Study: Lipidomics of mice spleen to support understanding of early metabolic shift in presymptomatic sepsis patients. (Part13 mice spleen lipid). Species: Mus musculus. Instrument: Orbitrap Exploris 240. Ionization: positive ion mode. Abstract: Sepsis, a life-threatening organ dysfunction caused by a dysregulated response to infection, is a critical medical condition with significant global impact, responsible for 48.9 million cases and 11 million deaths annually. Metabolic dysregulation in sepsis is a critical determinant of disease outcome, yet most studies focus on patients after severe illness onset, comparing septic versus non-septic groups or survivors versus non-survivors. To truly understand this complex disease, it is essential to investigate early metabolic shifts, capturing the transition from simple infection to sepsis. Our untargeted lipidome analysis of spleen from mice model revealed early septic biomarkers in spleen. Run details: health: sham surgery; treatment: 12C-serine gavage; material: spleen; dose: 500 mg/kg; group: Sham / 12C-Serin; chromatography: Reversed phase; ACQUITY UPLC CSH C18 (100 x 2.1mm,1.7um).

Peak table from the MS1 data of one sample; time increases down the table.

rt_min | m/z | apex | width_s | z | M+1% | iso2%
13.67 | 371.240 | 5.1e5 | 6 | - | - | -
13.67 | 603.535 | 4.7e5 | 3 | - | - | -
13.67 | 721.453 | 3.8e5 | 3 | - | - | -
13.67 | 999.290 | 3.5e5 | 3 | - | - | -
13.67 | 724.535 | 3.1e5 | 15 | - | - | -
13.68 | 664.457 | 1.9e6 | 56 | - | - | -
13.68 | 628.587 | 8.9e5 | 3 | - | - | -
13.68 | 1177.293 | 6.5e5 | 3 | 1 | 82 | 65
13.68 | 667.505 | 5.4e5 | 3 | - | - | -
13.68 | 368.425 | 3.4e5 | 16 | - | - | -
13.68 | 892.744 | 3.2e5 | 3 | - | - | -
13.68 | 1255.281 | 2.7e5 | 6 | - | - | -
13.68 | 274.274 | 2.4e5 | 14 | - | - | -
13.68 | 432.280 | 2.4e5 | 14 | - | - | -
13.68 | 566.570 | 2.2e5 | 15 | - | - | -
13.68 | 236.168 | 2.1e5 | 4 | - | - | -
13.69 | 651.532 | 1.6e6 | 4 | 1 | 47 | 10
13.69 | 646.577 | 1.5e6 | 4 | 1 | 41 | -
13.69 | 629.551 | 1.1e6 | 4 | 1 | 50 | -
13.69 | 1133.275 | 9.1e5 | 5 | - | - | -
13.69 | 1132.275 | 7.0e5 | 4 | - | - | -
13.69 | 674.608 | 2.7e5 | 3 | - | - | -
13.70 | 1186.018 | 1.9e6 | 3 | 1 | 72 | 37
13.70 | 1442.256 | 1.1e6 | 5 | 1 | 140 | -
13.70 | 839.701 | 5.5e5 | 6 | 1 | 59 | -
13.70 | 846.623 | 2.8e5 | 4 | - | - | -
13.70 | 370.404 | 2.5e5 | 3 | - | - | -
13.70 | 672.593 | 2.1e5 | 3 | - | - | -
13.71 | 842.664 | 1.8e6 | 7 | 1 | 54 | 16
13.71 | 782.607 | 1.5e6 | 5 | 1 | 51 | 15
13.71 | 1386.193 | 1.5e6 | 5 | 1 | 124 | -
13.71 | 756.591 | 5.2e5 | 6 | 1 | 41 | -
13.71 | 1327.224 | 2.4e5 | 3 | - | - | -
13.71 | 804.589 | 2.3e5 | 5 | 1 | 81 | -
13.71 | 1414.222 | 2.2e5 | 3 | 1 | 131 | -
13.71 | 636.484 | 2.1e5 | 3 | - | - | -
13.72 | 1212.034 | 2.2e6 | 3 | 1 | 91 | 38
13.72 | 654.604 | 1.3e6 | 4 | 1 | 50 | -
13.72 | 595.529 | 6.0e5 | 4 | 1 | 41 | -
13.72 | 668.618 | 5.2e5 | 11 | 1 | 41 | -
13.72 | 679.482 | 3.2e5 | 3 | - | - | -
13.74 | 640.584 | 1.4e6 | 7 | 1 | 42 | -
13.74 | 1262.050 | 1.3e6 | 3 | 1 | 95 | 34
13.74 | 577.519 | 9.8e5 | 4 | 1 | 48 | -
13.74 | 613.462 | 6.2e5 | 4 | - | - | -
13.74 | 610.185 | 2.5e5 | 15 | - | - | -
13.74 | 747.469 | 2.4e5 | 3 | - | - | -
13.75 | 1296.143 | 2.4e6 | 3 | 1 | 115 | -
13.75 | 708.512 | 2.3e6 | 59 | - | - | -
13.75 | 704.619 | 2.2e6 | 4 | 1 | 50 | -
13.75 | 892.679 | 2.0e6 | 4 | 1 | 62 | 17
13.75 | 950.324 | 1.1e6 | 3 | 1 | 91 | -
13.75 | 1324.173 | 8.6e5 | 3 | 1 | 96 | -
13.75 | 1339.189 | 7.3e5 | 3 | 1 | 76 | 70
13.75 | 964.330 | 5.2e5 | 3 | 1 | 69 | -
13.75 | 978.353 | 5.1e5 | 3 | 1 | 78 | -
13.75 | 1338.187 | 4.7e5 | 3 | - | - | -
13.75 | 341.305 | 4.2e5 | 3 | - | - | -
13.75 | 686.550 | 4.0e5 | 4 | - | - | -
13.75 | 808.622 | 3.8e5 | 5 | - | - | -
13.75 | 771.639 | 3.6e5 | 3 | - | - | -
13.75 | 963.318 | 3.5e5 | 3 | - | - | -
13.75 | 710.518 | 3.2e5 | 14 | - | - | -
13.75 | 729.499 | 2.4e5 | 4 | - | - | -
13.75 | 223.064 | 2.3e5 | 15 | - | - | -
13.75 | 948.786 | 2.2e5 | 6 | 1 | 56 | -
13.76 | 688.584 | 5.8e5 | 3 | - | - | -
13.76 | 718.635 | 4.7e5 | 3 | - | - | -
13.76 | 1288.064 | 4.0e5 | 3 | - | - | -
13.76 | 730.657 | 3.8e5 | 3 | - | - | -
13.76 | 1284.275 | 3.6e5 | 9 | - | - | -
13.77 | 966.317 | 2.3e6 | 5 | - | - | -
13.77 | 866.664 | 9.7e5 | 5 | 1 | 49 | -
13.77 | 653.571 | 5.7e5 | 3 | 1 | 36 | -
13.77 | 908.278 | 5.3e5 | 8 | 1 | 71 | 68
13.77 | 769.596 | 4.5e5 | 6 | 1 | 46 | -
13.77 | 1209.281 | 2.6e5 | 8 | 1 | 95 | 66
13.78 | 688.612 | 1.7e6 | 4 | 1 | 39 | -
13.78 | 889.233 | 1.3e6 | 5 | 1 | 83 | 80
13.78 | 945.199 | 8.5e5 | 4 | 1 | 77 | 88
13.78 | 930.219 | 8.2e5 | 3 | 1 | 84 | 43
13.78 | 1132.274 | 7.0e5 | 6 | 1 | 104 | -
13.78 | 339.289 | 6.4e5 | 7 | - | - | -
13.78 | 929.223 | 6.4e5 | 4 | - | - | -
13.78 | 970.315 | 5.1e5 | 5 | - | - | -
13.78 | 1265.067 | 3.9e5 | 5 | - | - | -
13.78 | 621.546 | 3.4e5 | 3 | 1 | 38 | -
13.78 | 817.194 | 3.2e5 | 3 | - | - | -
13.78 | 716.642 | 3.1e5 | 4 | 1 | 42 | -
13.78 | 744.672 | 3.0e5 | 3 | 1 | 73 | -
13.78 | 818.194 | 2.8e5 | 3 | 1 | 67 | -
13.78 | 828.649 | 2.5e5 | 8 | 1 | 66 | -
13.78 | 440.358 | 2.3e5 | 14 | - | - | -
13.78 | 820.703 | 2.2e5 | 5 | - | - | -
13.78 | 694.633 | 2.1e5 | 7 | - | - | -
13.79 | 666.604 | 9.4e5 | 5 | - | - | -
13.79 | 680.619 | 8.2e5 | 5 | 1 | 58 | -
13.79 | 764.639 | 6.9e5 | 5 | 1 | 51 | -
13.79 | 603.534 | 6.3e5 | 4 | 1 | 38 | -
13.79 | 1446.159 | 4.2e5 | 5 | 1 | 133 | -
13.79 | 1023.219 | 3.1e5 | 3 | 1 | 96 | 81
13.79 | 1198.708 | 2.7e5 | 3 | 1 | 92 | -
13.79 | 725.397 | 2.1e5 | 3 | - | - | -
13.80 | 785.570 | 2.3e5 | 5 | - | - | -
13.81 | 1058.256 | 1.6e6 | 7 | 1 | 101 | 109
13.81 | 1115.315 | 6.8e5 | 5 | - | - | -
13.81 | 1114.312 | 5.4e5 | 5 | - | - | -
13.81 | 848.719 | 4.7e5 | 3 | 1 | 40 | -
13.81 | 746.326 | 3.9e5 | 4 | - | - | -
13.81 | 918.694 | 2.4e5 | 5 | - | - | -
13.82 | 774.601 | 6.2e5 | 5 | 1 | 51 | -
13.82 | 602.588 | 5.2e5 | 3 | - | - | -
13.82 | 1117.315 | 4.3e5 | 5 | - | - | -
13.82 | 758.606 | 2.7e5 | 5 | - | - | -
13.83 | 620.598 | 1.9e6 | 4 | 1 | 39 | -
13.83 | 616.564 | 1.5e6 | 4 | 1 | 38 | -
13.83 | 868.680 | 1.3e6 | 7 | 1 | 46 | -
13.83 | 642.580 | 1.2e6 | 4 | 1 | 43 | -
13.83 | 576.572 | 1.1e6 | 4 | 1 | 37 | -
13.83 | 693.687 | 6.0e5 | 4 | 1 | 50 | -
13.83 | 790.656 | 4.7e5 | 5 | 1 | 53 | -
13.83 | 852.684 | 3.8e5 | 13 | - | - | -
13.83 | 795.612 | 3.7e5 | 5 | 1 | 72 | -
13.83 | 632.539 | 2.8e5 | 3 | - | - | -
13.83 | 846.718 | 2.1e5 | 3 | - | - | -
13.84 | 1142.221 | 9.9e5 | 3 | 1 | 104 | 80
13.84 | 1218.255 | 9.1e5 | 5 | 1 | 93 | 100
13.84 | 667.671 | 8.1e5 | 3 | 1 | 59 | -
13.84 | 1426.229 | 3.3e5 | 3 | - | - | -
13.84 | 1371.163 | 3.3e5 | 3 | - | - | -
13.84 | 1428.224 | 3.0e5 | 4 | 1 | 128 | -
13.84 | 811.587 | 2.9e5 | 5 | - | - | -
13.84 | 1197.138 | 2.6e5 | 4 | 1 | 75 | 106
13.84 | 1373.162 | 2.1e5 | 3 | - | - | -
13.86 | 1278.222 | 1.8e6 | 4 | 1 | 118 | -
13.86 | 1131.350 | 1.7e6 | 4 | - | - | -
13.86 | 848.638 | 1.7e6 | 4 | 1 | 51 | 34
13.86 | 792.670 | 1.6e6 | 3 | 1 | 49 | -
13.86 | 1133.349 | 1.2e6 | 3 | - | - | -
13.86 | 1204.240 | 1.2e6 | 5 | 1 | 111 | 96
13.86 | 1258.107 | 7.0e5 | 4 | 1 | 105 | 65
13.86 | 883.770 | 5.7e5 | 3 | 1 | 57 | -
13.86 | 869.755 | 5.0e5 | 4 | 1 | 77 | -
13.86 | 855.741 | 4.9e5 | 3 | - | - | -
13.86 | 1257.107 | 4.5e5 | 5 | - | - | -
13.86 | 894.634 | 3.7e5 | 3 | - | - | -
13.86 | 1039.249 | 3.6e5 | 3 | 1 | 80 | -
13.86 | 900.650 | 3.3e5 | 4 | 1 | 70 | -
13.86 | 1160.362 | 3.0e5 | 4 | 1 | 74 | -
13.86 | 848.514 | 2.5e5 | 14 | - | - | -
13.86 | 1244.136 | 2.3e5 | 3 | - | - | -
13.87 | 666.603 | 1.3e6 | 3 | 1 | 39 | -
13.87 | 709.515 | 1.2e6 | 60 | - | - | -
13.87 | 680.619 | 8.8e5 | 4 | - | - | -
13.87 | 645.534 | 6.4e5 | 4 | - | - | -
13.87 | 1103.318 | 6.0e5 | 4 | - | - | -
13.87 | 837.681 | 4.5e5 | 5 | 1 | 57 | -
13.87 | 224.128 | 3.9e5 | 16 | - | - | -
13.87 | 950.802 | 3.7e5 | 4 | 1 | 63 | -
13.87 | 800.616 | 3.6e5 | 5 | 1 | 49 | -
13.87 | 692.619 | 3.5e5 | 3 | - | - | -
13.87 | 706.497 | 3.3e5 | 11 | - | - | -
13.87 | 1203.225 | 3.3e5 | 5 | - | - | -
13.87 | 1262.193 | 3.1e5 | 5 | 1 | 111 | -
13.87 | 1270.252 | 2.8e5 | 8 | 1 | 93 | -
13.87 | 1202.224 | 2.4e5 | 4 | - | - | -
13.88 | 669.544 | 1.9e6 | 3 | 1 | 33 | -
13.88 | 722.528 | 1.8e6 | 63 | 1 | 54 | -
13.88 | 789.684 | 9.3e5 | 4 | 1 | 46 | -
13.88 | 685.517 | 8.4e5 | 3 | 1 | 41 | -
13.88 | 1070.239 | 7.3e5 | 3 | 1 | 44 | -
13.88 | 1055.223 | 7.1e5 | 3 | 1 | 92 | 50
13.88 | 1445.382 | 6.2e5 | 3 | 1 | 99 | 108
13.88 | 766.656 | 5.1e5 | 3 | - | - | -
13.88 | 822.624 | 4.2e5 | 3 | - | - | -
13.88 | 1323.326 | 3.0e5 | 5 | 1 | 111 | -
13.88 | 955.759 | 2.9e5 | 3 | - | - | -
13.88 | 922.770 | 2.6e5 | 5 | 1 | 69 | -
13.88 | 857.754 | 2.4e5 | 4 | - | - | -
13.88 | 936.750 | 2.3e5 | 14 | - | - | -
13.88 | 1322.325 | 2.2e5 | 5 | - | - | -
13.88 | 760.463 | 2.1e5 | 13 | - | - | -
13.88 | 782.605 | 2.1e5 | 3 | - | - | -
13.88 | 239.149 | 2.1e5 | 15 | - | - | -
13.89 | 1082.254 | 2.2e6 | 3 | 1 | 109 | 98
13.89 | 1069.241 | 6.3e5 | 3 | - | - | -
13.89 | 1068.239 | 5.7e5 | 3 | - | - | -
13.89 | 1268.265 | 5.1e5 | 5 | - | - | -
13.89 | 1444.382 | 4.0e5 | 3 | - | - | -
13.89 | 1342.335 | 3.7e5 | 7 | - | - | -
13.89 | 756.634 | 3.2e5 | 6 | - | - | -
13.90 | 698.256 | 2.0e6 | 4 | 1 | 64 | 53
13.90 | 808.618 | 7.4e5 | 4 | - | - | -
13.90 | 691.672 | 3.9e5 | 3 | - | - | -
13.91 | 684.570 | 1.9e6 | 4 | 1 | 48 | -
13.91 | 705.688 | 1.4e6 | 3 | 1 | 42 | -
13.92 | 827.700 | 1.0e6 | 3 | 1 | 49 | -
13.93 | 1247.357 | 1.5e6 | 4 | - | - | -
13.93 | 620.598 | 1.4e6 | 4 | - | - | -
13.93 | 764.574 | 1.2e6 | 14 | 1 | 58 | -
13.93 | 642.580 | 1.1e6 | 3 | - | - | -
13.93 | 1104.317 | 1.1e6 | 3 | - | - | -
13.93 | 1117.335 | 1.0e6 | 10 | 1 | 80 | 59
13.93 | 1102.317 | 8.0e5 | 4 | 1 | 96 | -
13.93 | 602.588 | 6.4e5 | 2 | - | - | -
13.93 | 1115.354 | 3.6e5 | 5 | - | - | -
13.94 | 1172.304 | 2.2e6 | 3 | 1 | 95 | 97
13.94 | 1116.243 | 2.2e6 | 3 | - | - | -
13.94 | 1261.373 | 2.1e6 | 4 | - | - | -
13.94 | 203.086 | 1.6e6 | 4 | - | - | -
13.94 | 1241.272 | 1.6e6 | 4 | - | - | -
13.94 | 359.028 | 1.5e6 | 3 | - | - | -
13.94 | 1310.194 | 1.2e6 | 3 | 1 | 124 | -
13.94 | 1186.306 | 1.2e6 | 3 | 1 | 103 | 88
13.94 | 355.070 | 1.0e6 | 5 | - | - | -
13.94 | 1367.259 | 1.0e6 | 5 | 1 | 102 | 55
13.94 | 285.010 | 9.6e5 | 3 | - | - | -
13.94 | 299.062 | 9.5e5 | 5 | - | - | -
13.94 | 1162.284 | 9.0e5 | 4 | - | - | -
13.94 | 268.978 | 8.8e5 | 3 | - | - | -
13.94 | 1116.331 | 8.5e5 | 4 | - | - | -
13.94 | 1185.313 | 7.9e5 | 3 | - | - | -
13.94 | 305.342 | 7.6e5 | 3 | - | - | -
13.94 | 665.461 | 6.9e5 | 5 | - | - | -
13.94 | 305.591 | 6.9e5 | 3 | - | - | -
13.94 | 305.091 | 6.2e5 | 3 | - | - | -
13.94 | 1139.204 | 5.9e5 | 5 | - | - | -
13.94 | 227.452 | 4.9e5 | 3 | - | - | -
13.94 | 1234.356 | 4.1e5 | 3 | - | - | -
13.94 | 702.413 | 3.9e5 | 9 | - | - | -
13.94 | 716.437 | 3.5e5 | 11 | - | - | -
13.95 | 1176.299 | 1.7e6 | 4 | 1 | 67 | 49
13.95 | 1163.286 | 1.1e6 | 4 | 1 | 62 | 64
13.95 | 1370.264 | 8.4e5 | 4 | - | - | -
13.95 | 1205.325 | 8.3e5 | 4 | 1 | 87 | 94
13.95 | 823.666 | 8.2e5 | 5 | - | - | -
13.95 | 1140.209 | 7.3e5 | 5 | 1 | 88 | -
13.95 | 1236.359 | 6.4e5 | 3 | - | - | -
13.95 | 1356.254 | 5.5e5 | 6 | - | - | -
13.95 | 1287.271 | 4.4e5 | 16 | - | - | -
13.95 | 1106.314 | 3.8e5 | 3 | - | - | -
13.95 | 1341.335 | 3.8e5 | 12 | - | - | -
13.96 | 751.561 | 4.0e5 | 35 | - | - | -
13.98 | 685.203 | 3.7e5 | 13 | - | - | -
13.98 | 965.250 | 3.5e5 | 3 | - | - | -
13.98 | 614.484 | 2.8e5 | 5 | - | - | -
13.99 | 818.225 | 2.4e6 | 3 | - | - | -
13.99 | 1068.366 | 2.2e6 | 3 | 1 | 94 | 71
13.99 | 819.226 | 2.0e6 | 3 | - | - | -
13.99 | 820.224 | 1.8e6 | 3 | 1 | 50 | -
13.99 | 828.649 | 1.3e6 | 3 | 1 | 67 | 36
13.99 | 1082.373 | 1.2e6 | 3 | 1 | 90 | 85
13.99 | 982.297 | 8.1e5 | 3 | 1 | 98 | 62
13.99 | 998.289 | 7.4e5 | 4 | 1 | 80 | 89
13.99 | 1298.236 | 7.3e5 | 3 | - | - | -
13.99 | 833.605 | 7.0e5 | 3 | 1 | 62 | -
13.99 | 937.305 | 6.7e5 | 3 | - | - | -
13.99 | 1265.205 | 6.6e5 | 3 | - | - | -
13.99 | 1279.224 | 6.6e5 | 3 | 1 | 125 | 87
13.99 | 938.305 | 6.4e5 | 3 | - | - | -
13.99 | 936.306 | 6.4e5 | 3 | - | - | -
13.99 | 1081.360 | 6.0e5 | 3 | - | - | -
13.99 | 1278.223 | 4.9e5 | 3 | - | - | -
13.99 | 1264.204 | 4.8e5 | 3 | - | - | -
13.99 | 1242.176 | 4.6e5 | 3 | - | - | -
13.99 | 1073.307 | 4.4e5 | 5 | - | - | -
13.99 | 884.713 | 3.7e5 | 3 | - | - | -
13.99 | 432.280 | 2.3e5 | 14 | - | - | -
13.99 | 849.578 | 2.2e5 | 3 | - | - | -
14.00 | 1444.257 | 1.3e6 | 10 | - | - | -
14.00 | 1112.339 | 1.2e6 | 3 | 1 | 106 | 100
14.00 | 1390.192 | 1.0e6 | 8 | - | - | -
14.00 | 1446.256 | 9.1e5 | 4 | - | - | -
14.00 | 1325.321 | 7.2e5 | 7 | - | - | -
14.00 | 1285.272 | 5.0e5 | 9 | 1 | 126 | -
14.00 | 963.251 | 4.9e5 | 3 | - | - | -
14.00 | 1342.335 | 2.6e5 | 12 | - | - | -
14.00 | 759.226 | 2.1e5 | 12 | 3 | 98 | -
14.01 | 564.644 | 1.2e6 | 3 | 1 | 43 | -
14.01 | 664.588 | 9.3e5 | 3 | 1 | 44 | -
14.01 | 669.543 | 7.0e5 | 3 | 1 | 44 | -
14.01 | 1392.191 | 3.7e5 | 5 | - | - | -
14.01 | 1309.294 | 2.7e5 | 4 | 1 | 100 | -
14.01 | 1307.295 | 2.7e5 | 2 | - | - | -
14.01 | 628.552 | 2.6e5 | 7 | - | - | -
14.01 | 699.256 | 2.3e5 | 12 | - | - | -
14.01 | 540.447 | 2.2e5 | 12 | - | - | -
14.02 | 808.624 | 5.6e5 | 4 | 1 | 47 | -
14.02 | 803.671 | 4.8e5 | 5 | - | - | -
14.02 | 744.242 | 4.7e5 | 3 | - | - | -
14.02 | 685.517 | 3.1e5 | 3 | - | - | -
14.02 | 966.316 | 3.0e5 | 4 | 1 | 60 | 62
14.02 | 746.242 | 2.6e5 | 3 | - | - | -
14.02 | 810.638 | 2.4e5 | 3 | - | - | -
14.03 | 776.653 | 9.5e5 | 5 | 1 | 52 | 23
14.03 | 686.440 | 6.6e5 | 29 | - | - | -
14.03 | 682.487 | 2.7e5 | 16 | - | - | -
14.03 | 1084.670 | 2.6e5 | 3 | - | - | -
14.04 | 1219.256 | 2.5e6 | 4 | 1 | 91 | 68
14.04 | 1218.255 | 1.9e6 | 4 | - | - | -
14.04 | 1140.733 | 1.3e6 | 3 | 1 | 78 | 31
14.04 | 1103.319 | 1.2e6 | 5 | 1 | 94 | 62
14.04 | 1081.237 | 7.9e5 | 3 | 1 | 61 | 37
14.04 | 1118.333 | 7.5e5 | 5 | 1 | 72 | 38
14.04 | 1097.217 | 7.3e5 | 4 | 1 | 53 | 38
14.04 | 1080.234 | 6.7e5 | 5 | - | - | -
14.04 | 1198.140 | 5.8e5 | 4 | 1 | 102 | 92
14.04 | 1095.217 | 5.6e5 | 5 | 1 | 98 | -
14.04 | 1067.645 | 5.3e5 | 4 | 1 | 88 | -
14.04 | 1079.236 | 4.9e5 | 3 | - | - | -
14.04 | 1197.139 | 4.7e5 | 5 | - | - | -
14.04 | 1202.225 | 4.1e5 | 4 | 1 | 115 | -
14.04 | 1159.183 | 3.3e5 | 3 | 1 | 106 | 107
14.04 | 1040.254 | 3.1e5 | 3 | - | - | -
14.04 | 278.893 | 2.1e5 | 11 | - | - | -
14.05 | 1102.317 | 1.1e6 | 5 | - | - | -
14.05 | 666.688 | 8.2e5 | 6 | 1 | 52 | -
14.05 | 1116.336 | 8.2e5 | 7 | - | - | -
14.05 | 1217.237 | 2.9e5 | 3 | - | - | -
14.05 | 615.580 | 2.5e5 | 3 | - | - | -
14.06 | 593.598 | 9.5e5 | 5 | 1 | 37 | -
14.06 | 828.686 | 4.2e5 | 6 | 1 | 48 | -
14.06 | 812.697 | 4.2e5 | 4 | - | - | -
14.06 | 834.678 | 2.3e5 | 3 | 1 | 54 | -
14.07 | 966.226 | 8.2e5 | 4 | 1 | 95 | 100
14.07 | 1479.243 | 2.7e5 | 9 | - | - | -
14.07 | 950.802 | 2.5e5 | 11 | - | - | -
14.08 | 878.700 | 7.2e5 | 5 | 1 | 67 | -
14.09 | 631.565 | 2.7e5 | 3 | - | - | -
14.09 | 672.594 | 2.7e5 | 3 | - | - | -
14.09 | 760.666 | 2.6e5 | 3 | - | - | -
14.09 | 1477.244 | 2.5e5 | 11 | - | - | -
14.11 | 653.549 | 3.5e5 | 3 | - | - | -
14.11 | 758.606 | 3.3e5 | 7 | 1 | 65 | -
14.11 | 648.593 | 3.2e5 | 4 | 1 | 45 | -
14.11 | 884.713 | 3.0e5 | 4 | 1 | 72 | -
14.11 | 666.640 | 2.6e5 | 5 | - | - | -
14.11 | 1140.215 | 2.5e5 | 5 | - | - | -
14.11 | 669.522 | 2.3e5 | 3 | - | - | -
14.11 | 515.446 | 2.1e5 | 3 | - | - | -
14.12 | 1159.289 | 1.6e6 | 3 | 1 | 90 | 56
14.12 | 1158.287 | 1.3e6 | 4 | - | - | -
14.12 | 656.596 | 5.9e5 | 4 | 1 | 47 | -
14.12 | 1137.172 | 4.1e5 | 5 | 1 | 106 | -
14.12 | 1157.269 | 2.8e5 | 4 | - | - | -
14.12 | 810.639 | 2.3e5 | 4 | - | - | -
14.12 | 912.709 | 2.1e5 | 7 | - | - | -
14.13 | 1144.273 | 2.0e6 | 3 | 1 | 107 | 101
14.13 | 1330.224 | 1.9e6 | 11 | 1 | 68 | 33
14.13 | 1207.302 | 1.7e6 | 3 | 1 | 104 | 82
14.13 | 1136.253 | 1.4e6 | 5 | - | - | -
14.13 | 1206.302 | 1.3e6 | 3 | - | - | -
14.13 | 1190.313 | 1.0e6 | 5 | 1 | 103 | -
14.13 | 634.614 | 9.4e5 | 4 | 1 | 47 | -
14.13 | 648.629 | 8.1e5 | 4 | 1 | 50 | -
14.13 | 852.685 | 5.4e5 | 6 | 1 | 45 | -
14.13 | 1262.358 | 5.0e5 | 4 | - | - | -
14.13 | 1252.225 | 4.7e5 | 4 | 1 | 84 | 49
14.13 | 1141.211 | 3.5e5 | 5 | - | - | -
14.13 | 1250.225 | 3.5e5 | 4 | 1 | 108 | -
14.13 | 707.703 | 3.2e5 | 4 | - | - | -
14.13 | 670.611 | 3.2e5 | 3 | - | - | -
14.13 | 1143.266 | 2.7e5 | 6 | - | - | -
14.13 | 984.249 | 2.7e5 | 5 | - | - | -
14.13 | 1156.185 | 2.5e5 | 5 | 1 | 97 | -
14.13 | 793.612 | 2.3e5 | 3 | - | - | -
14.14 | 1263.358 | 6.7e5 | 3 | 1 | 100 | -
14.14 | 1024.341 | 6.6e5 | 3 | 1 | 70 | 75
14.14 | 1138.252 | 6.0e5 | 5 | - | - | -
14.14 | 608.598 | 4.5e5 | 3 | 1 | 47 | -
14.14 | 1355.256 | 4.2e5 | 7 | - | - | -
14.14 | 1052.373 | 3.7e5 | 3 | 1 | 87 | 90
14.14 | 1038.346 | 3.2e5 | 3 | - | - | -
14.14 | 630.581 | 3.1e5 | 5 | - | - | -
14.14 | 674.608 | 2.7e5 | 4 | - | - | -
14.14 | 1212.281 | 2.6e5 | 5 | - | - | -
14.14 | 856.681 | 2.1e5 | 5 | - | - | -
14.15 | 740.640 | 4.2e5 | 6 | 1 | 49 | -
14.15 | 834.640 | 3.0e5 | 3 | - | - | -
14.15 | 836.638 | 2.1e5 | 3 | - | - | -
14.15 | 1188.375 | 2.1e5 | 10 | 1 | 97 | -
14.16 | 798.682 | 2.4e6 | 4 | 1 | 49 | 14
14.16 | 820.664 | 1.7e6 | 4 | 1 | 58 | 17
14.16 | 1218.255 | 1.1e6 | 4 | - | - | -
14.16 | 1322.322 | 6.5e5 | 13 | - | - | -
14.16 | 711.531 | 3.4e5 | 3 | - | - | -
14.16 | 1161.183 | 2.2e5 | 3 | - | - | -
14.17 | 1204.237 | 2.1e6 | 3 | 1 | 92 | 90
14.17 | 1225.302 | 1.5e6 | 5 | 1 | 99 | 72
14.17 | 1224.302 | 1.1e6 | 10 | - | - | -
14.17 | 680.583 | 9.6e5 | 4 | 1 | 49 | -
14.17 | 1323.322 | 9.2e5 | 12 | 1 | 88 | -
14.17 | 690.603 | 7.8e5 | 3 | 1 | 49 | -
14.17 | 695.560 | 6.1e5 | 3 | 1 | 57 | -
14.17 | 1202.226 | 5.9e5 | 3 | 1 | 111 | -
14.17 | 685.539 | 5.3e5 | 3 | 1 | 46 | -
14.17 | 766.655 | 5.2e5 | 8 | 1 | 49 | -
14.17 | 1326.321 | 5.0e5 | 14 | 1 | 61 | -
14.17 | 770.258 | 4.4e5 | 4 | - | - | -
14.17 | 771.258 | 4.1e5 | 3 | 1 | 63 | -
